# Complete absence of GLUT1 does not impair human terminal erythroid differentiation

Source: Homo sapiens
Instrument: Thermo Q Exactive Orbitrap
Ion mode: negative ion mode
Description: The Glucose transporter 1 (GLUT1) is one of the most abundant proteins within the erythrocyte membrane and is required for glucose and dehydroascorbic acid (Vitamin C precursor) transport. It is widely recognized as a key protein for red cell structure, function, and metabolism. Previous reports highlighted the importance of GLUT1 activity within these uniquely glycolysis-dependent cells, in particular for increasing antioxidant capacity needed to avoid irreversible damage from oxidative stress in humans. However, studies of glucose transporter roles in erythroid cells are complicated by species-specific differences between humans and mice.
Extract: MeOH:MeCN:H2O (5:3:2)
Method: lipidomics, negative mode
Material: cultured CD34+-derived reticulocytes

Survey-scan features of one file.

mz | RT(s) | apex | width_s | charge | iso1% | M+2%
397.224 | 150 | 9.2e4 | 2 | 1 | 24 | -
638.404 | 150 | 7.2e4 | 2 | 1 | 34 | -
327.233 | 150 | 6.8e4 | 2 | - | - | -
419.257 | 150 | 6.1e4 | 2 | - | - | -
481.300 | 150 | 3.5e4 | 3 | - | - | -
335.221 | 150 | 3.5e4 | 4 | - | - | -
504.310 | 150 | 2.7e4 | 3 | - | - | -
675.411 | 150 | 2.2e4 | 2 | - | - | -
246.895 | 150 | 2.0e4 | 30 | - | - | -
443.350 | 150 | 1.5e4 | 2 | - | - | -
190.858 | 151 | 1.1e5 | 31 | - | - | -
436.283 | 151 | 8.4e4 | 3 | 1 | 27 | -
306.135 | 151 | 7.4e4 | 3 | - | - | -
438.299 | 151 | 3.7e4 | 2 | - | - | -
493.332 | 151 | 2.1e4 | 2 | - | - | -
231.943 | 151 | 1.3e4 | 3 | - | - | -
261.150 | 151 | 1.2e4 | 3 | - | - | -
566.383 | 151 | 1.1e5 | 4 | 1 | 31 | -
501.366 | 151 | 3.3e4 | 3 | - | - | -
564.368 | 151 | 2.6e4 | 5 | - | - | -
249.892 | 151 | 2.0e4 | 29 | - | - | -
498.391 | 151 | 2.0e4 | 2 | - | - | -
419.317 | 151 | 2.0e4 | 2 | - | - | -
539.338 | 151 | 1.9e4 | 2 | - | - | -
199.901 | 151 | 1.5e4 | 7 | - | - | -
449.327 | 151 | 1.3e4 | 3 | - | - | -
745.140 | 151 | 1.1e4 | 3 | - | - | -
209.948 | 152 | 1.7e5 | 13 | 1 | 15 | -
327.182 | 152 | 7.2e4 | 3 | - | - | -
594.378 | 152 | 6.1e4 | 4 | - | - | -
752.437 | 152 | 2.7e4 | 2 | 1 | 66 | -
466.294 | 152 | 2.3e4 | 3 | - | - | -
225.926 | 152 | 2.2e4 | 47 | - | - | -
438.370 | 152 | 2.1e4 | 2 | - | - | -
387.203 | 152 | 1.9e4 | 2 | - | - | -
604.362 | 152 | 1.5e4 | 2 | - | - | -
403.180 | 152 | 1.5e4 | 2 | - | - | -
298.046 | 152 | 1.2e4 | 2 | - | - | -
325.079 | 152 | 1.4e5 | 2 | - | - | -
795.462 | 152 | 8.7e4 | 2 | 1 | 55 | -
592.362 | 152 | 4.5e4 | 3 | - | - | -
389.270 | 152 | 2.8e4 | 3 | - | - | -
678.400 | 152 | 2.8e4 | 5 | - | - | -
255.222 | 152 | 2.0e4 | 3 | - | - | -
220.873 | 152 | 1.5e4 | 18 | - | - | -
221.066 | 152 | 1.3e4 | 3 | - | - | -
732.397 | 152 | 6.9e4 | 3 | 1 | 47 | -
537.359 | 152 | 3.9e4 | 3 | - | - | -
326.078 | 152 | 2.8e4 | 2 | - | - | -
719.514 | 152 | 2.8e4 | 2 | - | - | -
245.903 | 152 | 2.1e4 | 28 | - | - | -
455.350 | 152 | 2.0e4 | 5 | - | - | -
477.265 | 153 | 1.6e5 | 3 | 1 | 34 | -
486.380 | 153 | 1.3e5 | 2 | 1 | 27 | -
669.401 | 153 | 1.2e5 | 3 | 1 | 43 | -
432.308 | 153 | 8.2e4 | 2 | - | - | -
325.275 | 153 | 7.9e4 | 3 | - | - | -
552.367 | 153 | 7.8e4 | 3 | 1 | 32 | -
361.263 | 153 | 6.8e4 | 2 | - | - | -
371.291 | 153 | 4.8e4 | 3 | - | - | -
369.312 | 153 | 4.0e4 | 2 | - | - | -
429.333 | 153 | 3.6e4 | 2 | - | - | -
554.383 | 153 | 3.5e4 | 4 | - | - | -
197.906 | 153 | 3.1e4 | 36 | - | - | -
457.365 | 153 | 2.9e4 | 3 | - | - | -
651.390 | 153 | 2.7e4 | 3 | - | - | -
285.271 | 153 | 2.4e4 | 3 | - | - | -
219.977 | 153 | 2.2e4 | 50 | - | - | -
876.146 | 153 | 1.7e4 | 4 | - | - | -
227.989 | 153 | 1.4e4 | 18 | - | - | -
421.296 | 154 | 1.4e5 | 2 | 1 | 28 | -
524.351 | 154 | 6.8e4 | 3 | - | - | -
415.234 | 154 | 4.4e4 | 3 | - | - | -
462.299 | 154 | 4.1e4 | 2 | - | - | -
218.876 | 154 | 3.8e4 | 30 | - | - | -
341.306 | 154 | 3.5e4 | 3 | - | - | -
507.369 | 154 | 3.5e4 | 3 | - | - | -
836.566 | 154 | 2.8e4 | 3 | - | - | -
411.348 | 154 | 2.6e4 | 4 | - | - | -
211.946 | 154 | 2.4e4 | 11 | - | - | -
491.316 | 154 | 8.6e4 | 2 | - | - | -
575.340 | 154 | 6.8e4 | 3 | - | - | -
402.297 | 154 | 6.2e4 | 2 | - | - | -
323.220 | 154 | 4.7e4 | 3 | - | - | -
471.332 | 154 | 4.5e4 | 5 | - | - | -
219.175 | 154 | 3.8e4 | 8 | - | - | -
339.302 | 154 | 3.5e4 | 3 | - | - | -
381.337 | 155 | 9.8e4 | 5 | - | - | -
790.439 | 155 | 8.5e4 | 2 | 1 | 52 | -
606.378 | 155 | 7.3e4 | 2 | 1 | 37 | -
725.426 | 155 | 3.6e4 | 3 | - | - | -
734.461 | 155 | 2.7e4 | 4 | - | - | -
361.236 | 155 | 1.6e5 | 3 | - | - | -
433.332 | 155 | 1.4e5 | 3 | 1 | 36 | -
712.442 | 155 | 7.0e4 | 2 | 1 | 35 | -
465.301 | 155 | 6.4e4 | 2 | - | - | -
309.280 | 155 | 4.8e4 | 2 | - | - | -
209.490 | 155 | 4.1e4 | 2 | - | - | -
624.390 | 155 | 3.8e4 | 2 | - | - | -
306.201 | 155 | 3.5e4 | 21 | - | - | -
397.343 | 155 | 2.6e4 | 2 | - | - | -
620.390 | 155 | 2.1e4 | 3 | - | - | -
229.108 | 155 | 1.5e4 | 9 | - | - | -
802.596 | 156 | 1.3e5 | 3 | - | - | -
737.339 | 156 | 1.2e5 | 3 | - | - | -
615.330 | 156 | 8.8e4 | 2 | - | - | -
437.267 | 156 | 8.0e4 | 3 | - | - | -
485.396 | 156 | 7.8e4 | 2 | - | - | -
365.218 | 156 | 6.2e4 | 21 | - | - | -
283.166 | 156 | 5.0e4 | 82 | - | - | -
908.587 | 156 | 4.2e4 | 4 | - | - | -
286.166 | 156 | 3.3e4 | 32 | - | - | -
228.124 | 156 | 2.6e4 | 99 | - | - | -
171.065 | 156 | 1.9e4 | 60 | - | - | -
166.086 | 156 | 1.5e5 | 114 | - | - | -
759.337 | 156 | 9.4e4 | 3 | 1 | 60 | -
371.066 | 156 | 9.1e4 | 4 | - | - | -
140.070 | 156 | 8.5e4 | 114 | - | - | -
437.327 | 156 | 8.5e4 | 4 | - | - | -
584.358 | 156 | 7.8e4 | 2 | - | - | -
154.086 | 156 | 7.5e4 | 109 | - | - | -
758.340 | 156 | 6.9e4 | 4 | - | - | -
145.595 | 156 | 6.8e4 | 2 | - | - | -
724.389 | 156 | 6.3e4 | 2 | - | - | -
667.357 | 156 | 6.2e4 | 3 | - | - | -
301.217 | 156 | 6.1e4 | 5 | - | - | -
290.969 | 156 | 5.5e4 | 4 | - | - | -
181.097 | 156 | 5.4e4 | 80 | - | - | -
565.363 | 156 | 5.1e4 | 2 | - | - | -
269.151 | 156 | 5.1e4 | 107 | - | - | -
560.331 | 156 | 4.8e4 | 4 | - | - | -
148.076 | 156 | 4.7e4 | 17 | - | - | -
740.367 | 156 | 4.7e4 | 2 | - | - | -
198.113 | 156 | 4.2e4 | 4 | - | - | -
746.383 | 156 | 3.4e4 | 2 | - | - | -
874.507 | 156 | 3.3e4 | 4 | - | - | -
682.339 | 156 | 3.2e4 | 2 | - | - | -
138.055 | 156 | 3.0e4 | 103 | - | - | -
650.364 | 156 | 2.9e4 | 2 | - | - | -
317.285 | 156 | 2.9e4 | 2 | - | - | -
687.410 | 156 | 2.8e4 | 4 | - | - | -
632.394 | 156 | 2.8e4 | 3 | - | - | -
171.113 | 156 | 2.5e4 | 65 | - | - | -
439.343 | 156 | 2.5e4 | 6 | - | - | -
170.081 | 156 | 2.3e4 | 79 | - | - | -
157.061 | 156 | 2.3e4 | 5 | - | - | -
231.135 | 156 | 2.2e4 | 49 | - | - | -
156.065 | 156 | 1.9e4 | 18 | - | - | -
150.001 | 156 | 1.8e4 | 18 | - | - | -
716.402 | 157 | 1.4e5 | 4 | 1 | 55 | -
485.348 | 157 | 8.4e4 | 4 | - | - | -
746.458 | 157 | 7.4e4 | 2 | - | - | -
680.352 | 157 | 5.4e4 | 2 | - | - | -
670.330 | 157 | 4.4e4 | 2 | - | - | -
477.213 | 157 | 3.8e4 | 45 | - | - | -
888.560 | 157 | 3.7e4 | 16 | - | - | -
165.066 | 157 | 3.7e4 | 14 | - | - | -
375.181 | 157 | 3.6e4 | 58 | - | - | -
594.123 | 157 | 3.2e4 | 10 | - | - | -
367.322 | 157 | 3.0e4 | 19 | - | - | -
202.029 | 157 | 2.9e4 | 9 | - | - | -
375.293 | 157 | 2.8e4 | 8 | - | - | -
327.291 | 157 | 2.7e4 | 3 | - | - | -
596.356 | 157 | 2.7e4 | 4 | - | - | -
197.118 | 157 | 2.7e4 | 39 | - | - | -
425.185 | 157 | 2.6e4 | 11 | - | - | -
248.140 | 157 | 2.1e4 | 16 | - | - | -
567.296 | 157 | 2.0e4 | 5 | - | - | -
906.572 | 157 | 2.0e4 | 8 | - | - | -
192.114 | 157 | 1.6e4 | 7 | - | - | -
529.330 | 157 | 7.6e4 | 2 | - | - | -
401.218 | 157 | 6.0e4 | 2 | - | - | -
750.406 | 157 | 4.1e4 | 5 | - | - | -
209.154 | 157 | 3.4e4 | 2 | - | - | -
285.207 | 157 | 3.0e4 | 18 | - | - | -
152.071 | 157 | 2.6e4 | 100 | - | - | -
214.144 | 157 | 2.5e4 | 14 | - | - | -
271.119 | 157 | 2.2e4 | 12 | - | - | -
260.166 | 157 | 2.1e4 | 50 | - | - | -
222.125 | 157 | 1.9e4 | 26 | - | - | -
128.034 | 157 | 1.9e4 | 9 | - | - | -
224.129 | 157 | 1.7e4 | 6 | - | - | -
291.161 | 157 | 1.7e4 | 4 | - | - | -
156.102 | 157 | 1.6e4 | 16 | - | - | -
578.344 | 158 | 1.5e5 | 2 | - | - | -
433.317 | 158 | 1.0e5 | 2 | - | - | -
608.394 | 158 | 9.5e4 | 5 | - | - | -
864.560 | 158 | 6.4e4 | 8 | - | - | -
610.409 | 158 | 5.9e4 | 2 | - | - | -
437.208 | 158 | 2.3e4 | 28 | - | - | -
481.332 | 159 | 1.1e5 | 5 | 1 | 36 | -
412.343 | 159 | 6.1e4 | 3 | - | - | -
225.149 | 159 | 4.1e4 | 8 | - | - | -
250.145 | 159 | 1.6e5 | 5 | 1 | 12 | -
768.504 | 159 | 1.3e5 | 3 | - | - | -
850.580 | 160 | 5.9e4 | 4 | - | - | -
667.421 | 160 | 2.9e4 | 2 | - | - | -
506.324 | 160 | 2.6e4 | 4 | - | - | -
241.056 | 160 | 2.5e4 | 17 | - | - | -
144.865 | 160 | 9.8e4 | 4 | - | - | -
353.306 | 160 | 4.3e4 | 6 | - | - | -
373.045 | 160 | 3.1e4 | 4 | - | - | -
499.364 | 161 | 1.0e5 | 3 | 1 | 25 | -
409.344 | 161 | 1.0e5 | 2 | - | - | -
846.550 | 161 | 9.4e4 | 5 | 1 | 48 | -
200.858 | 161 | 9.1e4 | 28 | - | - | -
880.592 | 161 | 7.1e4 | 4 | 1 | 45 | -
245.904 | 161 | 3.7e4 | 4 | - | - | -
725.427 | 161 | 3.4e4 | 2 | - | - | -
194.905 | 161 | 3.4e4 | 5 | - | - | -
226.144 | 161 | 3.0e4 | 44 | - | - | -
298.047 | 161 | 2.7e4 | 5 | - | - | -
195.855 | 161 | 2.4e4 | 28 | - | - | -
314.078 | 161 | 2.3e4 | 4 | - | - | -
301.166 | 161 | 2.3e4 | 7 | - | - | -
165.102 | 161 | 2.0e4 | 28 | - | - | -
397.244 | 161 | 1.6e5 | 3 | - | - | -
323.220 | 161 | 1.5e5 | 3 | - | - | -
361.247 | 161 | 1.4e5 | 3 | - | - | -
419.239 | 161 | 1.4e5 | 3 | - | - | -
413.222 | 161 | 1.1e5 | 3 | - | - | -
669.459 | 161 | 9.2e4 | 3 | 1 | 52 | -
313.192 | 161 | 9.1e4 | 3 | - | - | -
566.383 | 161 | 8.9e4 | 3 | 1 | 33 | -
266.929 | 161 | 8.7e4 | 3 | - | - | -
355.158 | 161 | 8.4e4 | 3 | - | - | -
426.359 | 161 | 7.3e4 | 3 | - | - | -
967.195 | 161 | 5.7e4 | 8 | 1 | 47 | -
351.220 | 161 | 5.2e4 | 2 | - | - | -
258.900 | 161 | 5.0e4 | 18 | - | - | -
722.462 | 161 | 4.5e4 | 4 | - | - | -
197.092 | 161 | 4.5e4 | 4 | - | - | -
775.561 | 161 | 3.6e4 | 4 | - | - | -
873.569 | 161 | 3.6e4 | 7 | - | - | -
249.892 | 161 | 3.4e4 | 29 | - | - | -
171.019 | 161 | 3.2e4 | 101 | - | - | -
158.081 | 161 | 2.5e4 | 94 | - | - | -
453.358 | 161 | 2.4e4 | 4 | - | - | -
155.107 | 161 | 2.3e4 | 15 | - | - | -
1028.158 | 161 | 2.3e4 | 11 | - | - | -
522.356 | 161 | 2.2e4 | 4 | - | - | -
146.024 | 161 | 2.1e4 | 13 | - | - | -
173.081 | 161 | 2.1e4 | 5 | - | - | -
174.113 | 161 | 1.9e4 | 68 | - | - | -
173.045 | 161 | 1.6e4 | 3 | - | - | -
591.390 | 162 | 9.2e4 | 3 | - | - | -
491.319 | 162 | 8.0e4 | 3 | - | - | -
141.066 | 162 | 3.5e4 | 48 | - | - | -
197.129 | 162 | 2.9e4 | 80 | - | - | -
858.513 | 162 | 2.7e4 | 6 | - | - | -
283.191 | 162 | 2.6e4 | 8 | - | - | -
211.097 | 162 | 2.1e4 | 9 | - | - | -
190.985 | 162 | 2.0e4 | 12 | - | - | -
223.020 | 162 | 1.9e4 | 19 | - | - | -
890.576 | 163 | 6.4e4 | 9 | - | - | -
773.545 | 163 | 3.1e4 | 3 | - | - | -
620.393 | 163 | 2.5e4 | 2 | - | - | -
138.018 | 163 | 2.1e4 | 92 | - | - | -
261.150 | 163 | 1.8e4 | 7 | - | - | -
908.586 | 163 | 1.7e4 | 2 | - | - | -
464.315 | 164 | 1.3e5 | 3 | - | - | -
736.478 | 164 | 1.1e5 | 3 | 1 | 39 | -
709.432 | 164 | 6.0e4 | 2 | 1 | 46 | -
750.493 | 164 | 5.8e4 | 3 | - | - | -
415.307 | 164 | 2.8e4 | 2 | - | - | -
217.108 | 164 | 1.7e4 | 4 | - | - | -
174.933 | 164 | 1.6e4 | 19 | - | - | -
505.336 | 164 | 1.3e5 | 3 | 1 | 35 | -
605.406 | 164 | 1.2e5 | 3 | 1 | 46 | -
466.330 | 164 | 8.0e4 | 2 | - | - | -
299.026 | 164 | 6.3e4 | 5 | - | - | -
938.626 | 164 | 2.7e4 | 4 | - | - | -
978.628 | 164 | 2.1e4 | 3 | - | - | -
154.097 | 164 | 2.0e4 | 4 | - | - | -
483.381 | 164 | 1.7e4 | 3 | - | - | -
951.601 | 164 | 1.7e4 | 6 | - | - | -
242.005 | 164 | 1.5e4 | 10 | - | - | -
205.636 | 164 | 5.7e4 | 2 | - | - | -
435.348 | 164 | 3.3e4 | 2 | - | - | -
417.338 | 164 | 2.0e4 | 2 | - | - | -
458.209 | 164 | 1.8e4 | 2 | - | - | -
277.165 | 164 | 1.7e4 | 10 | - | - | -
477.358 | 165 | 9.2e4 | 3 | 1 | 34 | -
515.374 | 165 | 4.3e4 | 6 | - | - | -
431.316 | 165 | 3.4e4 | 2 | - | - | -
145.049 | 165 | 2.9e4 | 3 | - | - | -
891.579 | 165 | 2.5e4 | 13 | - | - | -
457.210 | 165 | 2.4e4 | 2 | - | - | -
295.264 | 165 | 2.2e4 | 2 | - | - | -
271.941 | 165 | 1.9e4 | 10 | - | - | -
527.255 | 165 | 1.7e4 | 2 | - | - | -
479.320 | 165 | 1.2e5 | 2 | 1 | 29 | -
282.245 | 165 | 5.6e4 | 3 | - | - | -
932.587 | 165 | 3.1e4 | 11 | 1 | 57 | -
950.597 | 165 | 2.9e4 | 5 | - | - | -
311.296 | 165 | 2.3e4 | 2 | - | - | -
164.020 | 165 | 1.6e4 | 10 | - | - | -
936.619 | 166 | 1.5e5 | 6 | 1 | 61 | -
774.444 | 166 | 1.1e5 | 2 | 1 | 50 | -
934.603 | 166 | 6.4e4 | 9 | 1 | 56 | -
455.265 | 166 | 5.9e4 | 2 | - | - | -
880.592 | 166 | 5.3e4 | 3 | 1 | 77 | -
523.343 | 166 | 4.5e4 | 2 | - | - | -
634.410 | 166 | 3.5e4 | 3 | - | - | -
770.398 | 166 | 3.3e4 | 2 | - | - | -
437.255 | 166 | 3.1e4 | 2 | - | - | -
199.115 | 166 | 3.0e4 | 2 | - | - | -
590.383 | 166 | 3.0e4 | 3 | - | - | -
764.509 | 166 | 2.6e4 | 2 | - | - | -
485.397 | 166 | 2.3e4 | 2 | - | - | -
960.619 | 166 | 1.8e4 | 6 | - | - | -
673.284 | 166 | 1.5e4 | 4 | - | - | -
353.317 | 166 | 1.5e5 | 2 | 1 | 24 | -
637.411 | 166 | 1.4e5 | 2 | 1 | 36 | -
652.247 | 166 | 8.6e4 | 4 | 1 | 53 | -
460.339 | 166 | 5.5e4 | 2 | - | - | -
572.242 | 166 | 4.2e4 | 4 | 1 | 43 | -
749.234 | 166 | 3.6e4 | 3 | - | - | -
399.323 | 166 | 3.4e4 | 2 | - | - | -
976.611 | 166 | 3.2e4 | 2 | - | - | -
897.579 | 166 | 3.1e4 | 3 | - | - | -
457.365 | 166 | 2.6e4 | 2 | - | - | -
820.569 | 166 | 2.3e4 | 3 | - | - | -
870.551 | 166 | 1.9e4 | 10 | - | - | -
930.571 | 166 | 1.7e4 | 7 | - | - | -
834.552 | 166 | 1.7e4 | 7 | - | - | -
303.233 | 166 | 5.1e4 | 5 | - | - | -
849.517 | 166 | 3.0e4 | 3 | - | - | -
453.395 | 166 | 2.9e4 | 4 | - | - | -
830.555 | 166 | 2.5e4 | 5 | 1 | 50 | -
652.420 | 167 | 1.6e5 | 3 | 1 | 41 | -
427.354 | 167 | 1.4e5 | 2 | 1 | 22 | -
430.329 | 167 | 6.3e4 | 2 | - | - | -
818.556 | 167 | 4.5e4 | 4 | 1 | 44 | -
443.123 | 167 | 3.7e4 | 2 | - | - | -
403.307 | 167 | 2.6e4 | 4 | - | - | -
549.416 | 167 | 2.4e4 | 2 | - | - | -
243.124 | 167 | 2.2e4 | 15 | - | - | -
298.247 | 167 | 1.7e4 | 10 | - | - | -
257.176 | 167 | 1.5e4 | 9 | - | - | -
271.119 | 167 | 1.4e4 | 3 | - | - | -
571.240 | 168 | 9.4e4 | 4 | - | - | -
610.409 | 168 | 1.4e5 | 3 | 1 | 32 | -
307.264 | 168 | 1.2e5 | 3 | 1 | 20 | -
892.592 | 168 | 1.1e5 | 6 | 1 | 57 | -
423.385 | 168 | 9.4e4 | 4 | 1 | 28 | -
495.369 | 168 | 7.2e4 | 3 | 1 | 28 | -
558.365 | 168 | 7.0e4 | 2 | - | - | -
351.252 | 168 | 6.1e4 | 3 | - | - | -
451.343 | 168 | 4.9e4 | 2 | - | - | -
576.367 | 168 | 3.9e4 | 2 | - | - | -
446.331 | 168 | 2.3e4 | 2 | - | - | -
515.214 | 168 | 1.0e5 | 2 | 1 | 38 | -
596.221 | 168 | 7.7e4 | 2 | 1 | 45 | -
461.116 | 168 | 4.2e4 | 4 | - | - | -
704.451 | 168 | 3.0e4 | 2 | - | - | -
462.116 | 168 | 2.4e4 | 2 | - | - | -
437.400 | 168 | 2.0e4 | 3 | - | - | -
355.322 | 168 | 1.9e4 | 5 | - | - | -
236.992 | 168 | 1.8e4 | 11 | - | - | -
415.322 | 169 | 1.4e5 | 3 | 1 | 29 | -
242.176 | 169 | 1.3e5 | 3 | - | - | -
493.336 | 169 | 1.2e5 | 3 | 1 | 32 | -
386.328 | 169 | 4.1e4 | 2 | - | - | -
341.306 | 169 | 2.8e4 | 2 | - | - | -
471.242 | 169 | 2.8e4 | 3 | - | - | -
858.515 | 169 | 2.2e4 | 3 | - | - | -
636.425 | 169 | 2.1e4 | 4 | - | - | -
1480.846 | 169 | 2.0e4 | 2 | - | - | -
419.353 | 169 | 1.8e4 | 2 | - | - | -
962.634 | 169 | 1.5e4 | 6 | - | - | -
666.436 | 169 | 4.7e4 | 4 | - | - | -
860.567 | 169 | 3.2e4 | 9 | - | - | -
475.343 | 169 | 1.9e4 | 2 | - | - | -
203.999 | 169 | 1.6e4 | 6 | - | - | -
842.520 | 170 | 4.2e4 | 5 | 1 | 43 | -
920.622 | 170 | 4.0e4 | 8 | - | - | -
159.065 | 170 | 1.8e4 | 7 | - | - | -
314.078 | 170 | 1.7e4 | 7 | - | - | -
868.535 | 170 | 1.5e4 | 5 | - | - | -
291.161 | 170 | 1.3e4 | 2 | - | - | -
197.081 | 170 | 1.2e4 | 4 | - | - | -
559.346 | 170 | 5.7e4 | 3 | 1 | 43 | -
427.234 | 170 | 3.7e4 | 2 | - | - | -
157.049 | 170 | 1.2e4 | 5 | - | - | -
441.196 | 171 | 1.1e5 | 2 | 1 | 34 | -
461.349 | 171 | 1.0e5 | 2 | 1 | 28 | -
501.217 | 171 | 9.5e4 | 2 | 1 | 36 | -
477.359 | 171 | 7.4e4 | 4 | 1 | 36 | -
515.374 | 171 | 5.9e4 | 3 | 1 | 31 | -
431.353 | 171 | 3.7e4 | 3 | - | - | -
963.585 | 171 | 3.2e4 | 2 | - | - | -
697.490 | 171 | 2.0e4 | 2 | - | - | -
299.044 | 171 | 1.3e4 | 6 | - | - | -
507.351 | 171 | 7.8e4 | 3 | 1 | 40 | -
1026.580 | 171 | 2.9e4 | 3 | 1 | 60 | -
527.395 | 171 | 2.8e4 | 3 | - | - | -
455.338 | 171 | 2.3e4 | 2 | - | - | -
746.499 | 171 | 2.0e4 | 3 | - | - | -
305.023 | 171 | 1.4e4 | 5 | - | - | -
